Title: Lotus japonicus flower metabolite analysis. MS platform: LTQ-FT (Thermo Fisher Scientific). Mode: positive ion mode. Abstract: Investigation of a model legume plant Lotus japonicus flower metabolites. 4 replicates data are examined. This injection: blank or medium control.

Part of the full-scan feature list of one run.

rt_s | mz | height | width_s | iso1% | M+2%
1085 | 271.274 | 1.6e3 | 13 | - | -
1092 | 280.248 | 4.2e3 | 6 | - | -
1094 | 268.212 | 3.9e3 | 4 | - | -
1096 | 253.220 | 4.2e3 | 6 | - | -
1100 | 611.185 | 3.2e3 | 5 | - | -
1102 | 268.212 | 3.4e3 | 5 | - | -
1102 | 250.209 | 2.6e3 | 4 | - | -
1108 | 611.184 | 4.5e3 | 5 | 56 | -
1108 | 280.248 | 4.1e3 | 5 | - | -
1116 | 323.298 | 2.5e3 | 5 | - | -
1116 | 213.018 | 2.3e3 | 7 | - | -
1116 | 611.185 | 3.6e3 | 6 | - | -
1118 | 266.228 | 4.2e3 | 8 | - | -
1122 | 611.185 | 4.3e3 | 18 | - | -
1126 | 240.177 | 3.8e3 | 3 | - | -
1130 | 392.288 | 4.2e3 | 47 | - | -
1130 | 306.264 | 2.5e3 | 19 | - | -
1132 | 243.243 | 2.5e3 | 8 | - | -
1135 | 464.374 | 3.1e3 | 30 | - | -
1145 | 217.104 | 2.4e3 | 18 | - | -
1147 | 612.181 | 2.4e3 | 7 | - | -
1149 | 296.270 | 2.9e3 | 6 | - | -
1152 | 268.212 | 1.9e3 | 3 | - | -
1152 | 324.217 | 1.6e3 | 4 | - | -
1153 | 295.262 | 2.3e3 | 10 | - | -
1157 | 306.264 | 2.6e3 | 4 | - | -
1161 | 324.207 | 2.5e3 | 7 | - | -
1162 | 217.105 | 2.2e3 | 9 | - | -
1163 | 243.243 | 2.5e3 | 4 | - | -
1165 | 323.298 | 2.0e3 | 14 | - | -
1166 | 296.271 | 2.4e3 | 14 | - | -
1168 | 217.105 | 2.7e3 | 7 | - | -
1170 | 306.264 | 3.2e3 | 16 | - | -
1171 | 243.243 | 3.1e3 | 9 | - | -
1174 | 464.374 | 3.3e3 | 47 | - | -
1178 | 612.181 | 3.8e3 | 18 | - | -
1178 | 296.271 | 2.7e3 | 5 | - | -
1181 | 240.177 | 1.9e3 | 3 | - | -
1182 | 296.270 | 2.9e3 | 3 | - | -
1185 | 213.018 | 2.1e3 | 9 | - | -
